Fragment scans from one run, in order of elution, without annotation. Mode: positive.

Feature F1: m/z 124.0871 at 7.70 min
{(123.0478) 13 | (123.0951) 12 | (123.9618) 12 | (124.0825) 100}

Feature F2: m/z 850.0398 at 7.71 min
{(176.9464) 9 | (184.8702) 15 | (186.9597) 12 | (227.9173) 12 | (245.9395) 16 | (250.9054) 17 | (276.9720) 13 | (320.1951) 9 | (340.9168) 11 | (345.9597) 10 | (401.2401) 12 | (411.9740) 12 | (419.9622) 16 | (451.9624) 20 | (488.7525) 13 | (515.2365) 10 | (544.7604) 11 | (544.9540) 12 | (559.1371) 14 | (583.9312) 10 | (673.4135) 12 | (676.0131) 14 | (806.4888) 21 | (807.8727) 10 | (807.9148) 10 | (808.0037) 100 | (846.5215) 11 | (850.0308) 60}

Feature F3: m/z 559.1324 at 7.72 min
{(227.1289) 17 | (256.7815) 18 | (299.0734) 20 | (301.0420) 16 | (301.1918) 29 | (324.8952) 20 | (325.0916) 12 | (329.1941) 12 | (344.8704) 10 | (357.0730) 8 | (375.0872) 19 | (380.9252) 19 | (398.8271) 18 | (443.1229) 16 | (447.1321) 18 | (497.4278) 11 | (513.3552) 14 | (557.2136) 19 | (559.1336) 100}

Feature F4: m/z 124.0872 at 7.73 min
{(123.0892) 6 | (124.0262) 11 | (124.0521) 6 | (124.0867) 100}

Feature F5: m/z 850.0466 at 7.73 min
{(87.0478) 25 | (198.8654) 11 | (228.9154) 14 | (245.9401) 15 | (256.9699) 15 | (270.9035) 12 | (277.9649) 13 | (346.9388) 12 | (349.9991) 12 | (368.2908) 18 | (409.7856) 17 | (431.9373) 12 | (452.9541) 12 | (493.3782) 13 | (543.9528) 11 | (563.9653) 16 | (565.9683) 12 | (675.8999) 15 | (676.0189) 12 | (730.3967) 13 | (807.7656) 15 | (807.9795) 54 | (808.0211) 100 | (809.0281) 14 | (811.8247) 14 | (847.3526) 13 | (848.1417) 13 | (850.0345) 34}

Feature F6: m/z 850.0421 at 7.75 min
{(230.9264) 8 | (299.9201) 13 | (346.9865) 17 | (359.9427) 12 | (412.9235) 16 | (431.9644) 18 | (453.8189) 6 | (488.1362) 12 | (491.1953) 12 | (543.9562) 20 | (544.9943) 7 | (564.0051) 12 | (564.9501) 9 | (583.9727) 12 | (628.9650) 9 | (647.3757) 8 | (675.1805) 9 | (675.9912) 20 | (677.1108) 8 | (765.9538) 14 | (807.9230) 9 | (807.9999) 100 | (808.2146) 15 | (808.9639) 12 | (810.0054) 7 | (810.6115) 5 | (823.5344) 4 | (847.6631) 5}

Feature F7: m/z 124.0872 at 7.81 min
{(123.0586) 16 | (123.0888) 18 | (124.0865) 100 | (124.2612) 4 | (124.2987) 4}

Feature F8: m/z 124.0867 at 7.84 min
{(123.0777) 10 | (123.1044) 10 | (123.9656) 7 | (124.0578) 9 | (124.0853) 100}

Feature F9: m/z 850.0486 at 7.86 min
{(216.9905) 11 | (233.9838) 7 | (234.9669) 11 | (237.0670) 9 | (277.9689) 15 | (321.2428) 11 | (340.9859) 12 | (353.1204) 11 | (391.9187) 5 | (421.0401) 9 | (439.9630) 12 | (452.9409) 11 | (481.9924) 11 | (493.1982) 10 | (493.3118) 9 | (493.3743) 21 | (543.9589) 18 | (563.9598) 10 | (655.9758) 7 | (675.9939) 33 | (757.4572) 4 | (789.7415) 7 | (789.9785) 12 | (807.7665) 13 | (807.9940) 100 | (808.9944) 20 | (809.8941) 8}

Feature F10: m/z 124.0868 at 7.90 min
{(102.9535) 9 | (124.0863) 100}

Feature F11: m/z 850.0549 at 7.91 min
{(212.9123) 8 | (236.9559) 7 | (363.9395) 13 | (381.2992) 3 | (403.7195) 3 | (431.9489) 9 | (471.9633) 9 | (489.2706) 8 | (492.8041) 6 | (495.0713) 6 | (505.9562) 6 | (543.9429) 7 | (563.9783) 6 | (584.9523) 6 | (590.3039) 4 | (613.3488) 7 | (656.0027) 8 | (667.1342) 6 | (675.9748) 5 | (720.4274) 5 | (807.7546) 9 | (807.8267) 6 | (808.0021) 100 | (808.0836) 4 | (809.0258) 24 | (810.8544) 4 | (811.0198) 7 | (848.0043) 6}

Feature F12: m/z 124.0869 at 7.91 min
{(115.9571) 10 | (124.0870) 100}

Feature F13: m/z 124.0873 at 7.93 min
{(122.9791) 14 | (124.0495) 21 | (124.0705) 34 | (124.0895) 100}

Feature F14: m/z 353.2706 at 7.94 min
{(83.0821) 17 | (96.0924) 50 | (110.9558) 35 | (179.0663) 27 | (205.1547) 15 | (230.1402) 41 | (231.1187) 37 | (233.2322) 42 | (253.2510) 29 | (293.2530) 23 | (315.1023) 34 | (331.3034) 69 | (335.1707) 40 | (351.2448) 100}

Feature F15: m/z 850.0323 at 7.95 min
{(155.9823) 14 | (248.9125) 17 | (258.9585) 13 | (289.9531) 9 | (311.0665) 9 | (345.2378) 10 | (369.9247) 11 | (387.7318) 16 | (390.9912) 17 | (432.9323) 14 | (437.2281) 11 | (451.9373) 11 | (472.9392) 11 | (544.9570) 10 | (563.9483) 20 | (584.4005) 11 | (625.1410) 9 | (635.9377) 9 | (647.3753) 15 | (675.9500) 23 | (689.3043) 9 | (731.5165) 16 | (767.9755) 12 | (807.5529) 13 | (807.9053) 14 | (807.9977) 100 | (808.8365) 9 | (808.9847) 22}

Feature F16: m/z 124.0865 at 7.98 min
{(107.0553) 7 | (124.0862) 100}

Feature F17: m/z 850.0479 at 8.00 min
{(195.1101) 20 | (228.9153) 24 | (248.9046) 12 | (249.8876) 16 | (266.1218) 22 | (317.9281) 14 | (327.9781) 15 | (335.1806) 13 | (349.9517) 23 | (410.1333) 18 | (425.2174) 19 | (429.9101) 18 | (452.9314) 30 | (457.2976) 26 | (477.2499) 12 | (523.9253) 16 | (543.9650) 21 | (584.9575) 13 | (595.0204) 14 | (628.9935) 14 | (675.9384) 13 | (675.9642) 15 | (748.4039) 12 | (806.3745) 12 | (807.9919) 100 | (808.9821) 20 | (847.7443) 14 | (850.0603) 61}

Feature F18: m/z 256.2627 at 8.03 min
{(83.9905) 13 | (140.9049) 11 | (163.1390) 13 | (167.0965) 14 | (169.1882) 12 | (175.0951) 13 | (216.8877) 17 | (233.8894) 17 | (256.2591) 100}

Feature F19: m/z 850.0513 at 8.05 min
{(230.9303) 10 | (249.9390) 14 | (254.9670) 15 | (269.9862) 14 | (299.9287) 14 | (307.2308) 12 | (317.9405) 15 | (349.2717) 12 | (350.9626) 10 | (385.2185) 14 | (392.9412) 14 | (439.0910) 17 | (439.9998) 9 | (451.9575) 11 | (521.1846) 17 | (523.9736) 9 | (543.9969) 11 | (566.9559) 13 | (592.0134) 12 | (640.8322) 12 | (655.9786) 17 | (676.0163) 17 | (676.9766) 11 | (706.6266) 15 | (807.9001) 21 | (807.9771) 100 | (809.0007) 28 | (834.6545) 10}

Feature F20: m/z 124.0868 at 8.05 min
{(106.0756) 9 | (124.0874) 100}

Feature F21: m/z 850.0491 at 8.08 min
{(175.9862) 11 | (210.8859) 13 | (242.8489) 25 | (255.9776) 10 | (267.1195) 20 | (317.9301) 14 | (342.9417) 8 | (383.3196) 11 | (440.9886) 11 | (491.9686) 13 | (536.6182) 11 | (543.9524) 10 | (584.6320) 8 | (655.9993) 10 | (658.3225) 11 | (673.5859) 16 | (675.9842) 12 | (744.4916) 10 | (790.9672) 11 | (805.5063) 9 | (807.7319) 25 | (807.8707) 12 | (808.0072) 100 | (809.0108) 42 | (811.6328) 10 | (812.2204) 23 | (833.4843) 14 | (850.0454) 68}

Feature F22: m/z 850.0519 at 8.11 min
{(184.8699) 12 | (227.9384) 14 | (234.9629) 11 | (267.9869) 14 | (279.9568) 11 | (293.2221) 11 | (299.9323) 9 | (319.9260) 23 | (340.9142) 11 | (348.9789) 13 | (355.1531) 9 | (360.9088) 18 | (405.7077) 17 | (424.7338) 10 | (437.1953) 11 | (453.9147) 10 | (482.6719) 14 | (494.9355) 8 | (563.9742) 7 | (583.9529) 9 | (642.9927) 9 | (675.9612) 14 | (676.9880) 7 | (807.9918) 100 | (809.0054) 31 | (812.9334) 11 | (817.2618) 12 | (817.4471) 8}

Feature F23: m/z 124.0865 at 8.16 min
{(108.0556) 5 | (124.0881) 100}

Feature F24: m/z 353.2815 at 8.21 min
{(141.0768) 48 | (222.0537) 100 | (230.1342) 64 | (278.1548) 50 | (306.2518) 38 | (312.1413) 50 | (313.2858) 23 | (338.1437) 49 | (349.3186) 36 | (349.3945) 23 | (351.1117) 54 | (351.2433) 39}

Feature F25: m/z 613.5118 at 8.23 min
{(210.0127) 4 | (223.0659) 13 | (224.0642) 4 | (252.9706) 6 | (283.0186) 4 | (285.0025) 6 | (286.0105) 6 | (299.0739) 6 | (323.0492) 4 | (329.2442) 100 | (330.2113) 5 | (330.2510) 28 | (331.1120) 5 | (331.2444) 5 | (343.2620) 4 | (355.0639) 7 | (356.0288) 4 | (356.0731) 4 | (357.0287) 5 | (357.0698) 7 | (359.0379) 4 | (359.8103) 4 | (371.1082) 16 | (372.1001) 10 | (373.1010) 4 | (429.0938) 5 | (597.5585) 10 | (611.4981) 4}

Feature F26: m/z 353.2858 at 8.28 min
{(111.1195) 34 | (222.0457) 33 | (226.9260) 34 | (230.1461) 42 | (231.1421) 35 | (245.2241) 37 | (313.2884) 60 | (331.2703) 39 | (331.3058) 100 | (332.3129) 85 | (351.1546) 48}

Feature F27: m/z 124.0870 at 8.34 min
{(105.0642) 3 | (124.0870) 100}

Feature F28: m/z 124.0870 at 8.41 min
{(123.0902) 13 | (124.0869) 100}

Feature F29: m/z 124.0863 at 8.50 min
{(115.9539) 2 | (124.0880) 100}

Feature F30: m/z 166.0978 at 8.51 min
{(165.1219) 22 | (166.0145) 12 | (166.0960) 100 | (166.1559) 6}

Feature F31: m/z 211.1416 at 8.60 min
{(210.0243) 6 | (210.0551) 5 | (211.0371) 4 | (211.0958) 15 | (211.1433) 100}

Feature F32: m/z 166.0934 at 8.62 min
{(80.9452) 96 | (95.0865) 91 | (107.9454) 100 | (124.0836) 58 | (125.0858) 82}

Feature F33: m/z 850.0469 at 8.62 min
{(130.1560) 15 | (187.0929) 10 | (246.9235) 10 | (249.9371) 10 | (258.9664) 8 | (291.1198) 12 | (292.2509) 16 | (303.1174) 9 | (318.9134) 10 | (343.7978) 8 | (345.9735) 11 | (412.9254) 13 | (432.8162) 9 | (472.8763) 12 | (523.9375) 9 | (563.9728) 10 | (583.7582) 10 | (591.3681) 9 | (608.6243) 13 | (647.0436) 9 | (655.9946) 11 | (675.9736) 10 | (695.9525) 9 | (695.9892) 12 | (701.4630) 12 | (748.9768) 9 | (808.0067) 100 | (808.9845) 11}

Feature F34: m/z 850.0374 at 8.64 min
{(168.9985) 15 | (243.9327) 14 | (245.9417) 16 | (246.9124) 17 | (258.9598) 11 | (265.9218) 18 | (291.2113) 12 | (297.9577) 11 | (298.9103) 23 | (299.9362) 11 | (302.1507) 16 | (304.9003) 16 | (389.9337) 14 | (390.9349) 15 | (432.9081) 12 | (469.8947) 13 | (483.2586) 19 | (509.8122) 12 | (554.3408) 14 | (555.3344) 12 | (620.5187) 16 | (655.9909) 14 | (664.5884) 11 | (675.9625) 11 | (807.9843) 100 | (808.9909) 24 | (819.3013) 12 | (850.0402) 38}

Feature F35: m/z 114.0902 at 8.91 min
{(114.0308) 12 | (114.0539) 16 | (114.0893) 100}

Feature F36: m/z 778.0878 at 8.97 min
{(157.1178) 20 | (178.9001) 18 | (234.0762) 17 | (237.0843) 11 | (251.1221) 15 | (309.9810) 12 | (367.1747) 14 | (389.9559) 12 | (391.1489) 13 | (402.8997) 14 | (409.9065) 16 | (429.0772) 19 | (429.8623) 21 | (431.2582) 13 | (441.2048) 14 | (449.9582) 15 | (561.9713) 17 | (594.8876) 11 | (612.2438) 13 | (625.3096) 14 | (693.8458) 13 | (693.9933) 100 | (694.9836) 18 | (735.9428) 11 | (736.0422) 41 | (775.3461) 16 | (775.5674) 12 | (778.0764) 28}

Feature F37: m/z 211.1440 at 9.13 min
{(195.1424) 8 | (211.1433) 100}

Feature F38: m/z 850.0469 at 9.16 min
{(117.0892) 7 | (175.1327) 11 | (186.0528) 6 | (220.1145) 12 | (228.9048) 10 | (243.9357) 12 | (269.9389) 7 | (280.8174) 8 | (284.8037) 12 | (299.0372) 9 | (299.9273) 13 | (344.9431) 6 | (355.0599) 9 | (355.1744) 8 | (363.3059) 11 | (406.9960) 7 | (447.0801) 9 | (503.9445) 6 | (543.9780) 7 | (553.0669) 8 | (563.9663) 10 | (583.9576) 7 | (655.9651) 8 | (675.9649) 12 | (807.8553) 17 | (808.0046) 100 | (808.8799) 7 | (809.0065) 11}

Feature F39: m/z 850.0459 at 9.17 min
{(155.0015) 10 | (187.0903) 10 | (192.1103) 11 | (227.9101) 12 | (228.9109) 11 | (245.9442) 10 | (281.9862) 13 | (287.9332) 9 | (296.1472) 14 | (305.1032) 11 | (309.9641) 16 | (356.0501) 12 | (384.7469) 8 | (429.9508) 12 | (440.9842) 10 | (441.9617) 8 | (522.9865) 12 | (543.9460) 15 | (566.9567) 8 | (655.9749) 17 | (663.3963) 13 | (676.0165) 9 | (695.8200) 12 | (807.9126) 15 | (808.0034) 100 | (809.0051) 32 | (827.5728) 9 | (850.0560) 38}

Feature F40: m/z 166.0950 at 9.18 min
{(120.0830) 48 | (124.0894) 100 | (125.0731) 32 | (139.1162) 39 | (149.0670) 46}

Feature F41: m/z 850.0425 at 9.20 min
{(79.9704) 9 | (194.0090) 9 | (285.0082) 12 | (285.0294) 18 | (298.0718) 10 | (299.9250) 17 | (300.0634) 10 | (338.9428) 10 | (341.0063) 10 | (355.0604) 16 | (359.0192) 12 | (371.0961) 19 | (371.1572) 10 | (373.0978) 17 | (423.1958) 10 | (431.9513) 14 | (445.0382) 12 | (445.1243) 14 | (451.9557) 11 | (543.9545) 11 | (563.9526) 14 | (604.1103) 10 | (619.5302) 9 | (698.4868) 9 | (767.9857) 10 | (808.0001) 100 | (808.9940) 22 | (850.0332) 26}

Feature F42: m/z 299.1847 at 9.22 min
{(111.0435) 84 | (154.0878) 63 | (181.1104) 100 | (195.1029) 47 | (239.1207) 43 | (241.0618) 59 | (281.2285) 82 | (297.2072) 23}

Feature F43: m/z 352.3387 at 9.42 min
{(81.0663) 13 | (93.0276) 22 | (99.0444) 12 | (119.0882) 12 | (134.0976) 10 | (171.0024) 13 | (173.0760) 10 | (181.1019) 7 | (192.8638) 4 | (207.1013) 4 | (217.1644) 16 | (222.0650) 10 | (229.2018) 9 | (260.2429) 16 | (268.2538) 8 | (292.0901) 19 | (310.0930) 11 | (329.2673) 9 | (329.3222) 76 | (330.3208) 31 | (331.3083) 12 | (348.3151) 11 | (352.3386) 100}

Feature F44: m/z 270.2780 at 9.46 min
{(228.2234) 100 | (229.2246) 53 | (239.0504) 83 | (243.0926) 44 | (252.2076) 33 | (268.0049) 33}

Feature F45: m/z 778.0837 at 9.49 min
{(224.0618) 13 | (225.0341) 19 | (231.9176) 14 | (233.1739) 14 | (250.9665) 13 | (285.0056) 21 | (297.0821) 22 | (337.9530) 15 | (338.9325) 14 | (355.0602) 14 | (355.1039) 15 | (356.0682) 36 | (360.0253) 21 | (368.1022) 15 | (371.0991) 30 | (409.9318) 16 | (411.2642) 19 | (429.0864) 16 | (561.9526) 13 | (562.9629) 13 | (693.9946) 100 | (694.9656) 18 | (695.9810) 18 | (735.9267) 18 | (736.0464) 55 | (775.3650) 14 | (775.5435) 13 | (778.0788) 36}

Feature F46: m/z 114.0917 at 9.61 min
{(113.0630) 15 | (114.0579) 11 | (114.0930) 100}

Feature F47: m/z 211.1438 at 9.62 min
{(107.0738) 10 | (145.9959) 11 | (183.1396) 13 | (184.0365) 8 | (193.0808) 10 | (195.0141) 12 | (195.1051) 9 | (211.1472) 100}

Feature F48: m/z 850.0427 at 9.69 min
{(113.0636) 12 | (203.1383) 15 | (221.0881) 12 | (223.0591) 16 | (225.9289) 12 | (236.9556) 17 | (248.9131) 14 | (267.9887) 13 | (282.0703) 19 | (285.0096) 23 | (297.8994) 14 | (310.3115) 13 | (339.9470) 14 | (355.0614) 27 | (356.0681) 12 | (359.0255) 16 | (371.1142) 18 | (372.0723) 16 | (431.8424) 13 | (543.9535) 25 | (563.9600) 13 | (655.9068) 13 | (655.9581) 23 | (695.9793) 19 | (807.6487) 13 | (807.9969) 100 | (809.0056) 27 | (850.0531) 43}

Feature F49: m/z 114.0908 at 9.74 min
{(114.0916) 100 | (114.2266) 5}

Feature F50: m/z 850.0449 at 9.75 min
{(166.0948) 18 | (182.0931) 13 | (227.9242) 11 | (248.8840) 14 | (265.9710) 12 | (283.0491) 12 | (288.0038) 14 | (297.0788) 12 | (299.0587) 19 | (355.0778) 15 | (371.0986) 11 | (391.9942) 14 | (403.9515) 18 | (429.8553) 13 | (445.0943) 18 | (467.0158) 11 | (526.3865) 14 | (541.9481) 18 | (635.9683) 17 | (664.2694) 12 | (675.9442) 18 | (675.9937) 14 | (805.5618) 11 | (807.9331) 27 | (807.9932) 100 | (809.0215) 21 | (817.2654) 12 | (850.0492) 42}

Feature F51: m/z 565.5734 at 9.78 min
{(109.0623) 8 | (177.0569) 9 | (188.9194) 8 | (190.8944) 10 | (257.9579) 9 | (265.2487) 10 | (281.2968) 28 | (282.2796) 88 | (283.2828) 30 | (299.2985) 22 | (300.3174) 7 | (309.2984) 13 | (310.3128) 82 | (311.3072) 9 | (312.2801) 6 | (312.3189) 7 | (313.0928) 8 | (327.3279) 17 | (339.0645) 16 | (433.3631) 8 | (458.2752) 6 | (509.3681) 7 | (516.0773) 7 | (561.5005) 7 | (562.3248) 7 | (563.1166) 9 | (563.4755) 6 | (565.5687) 100}

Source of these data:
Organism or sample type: Staphylococcus epidermidis
Mass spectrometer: maXis
Sample: material: bacterial culture supernatant extract; medium: Tryptic Soy Broth; setting: healthy human skin isolate; extract: methanol
Project: Staphylococcus healthy skin isolates
Repository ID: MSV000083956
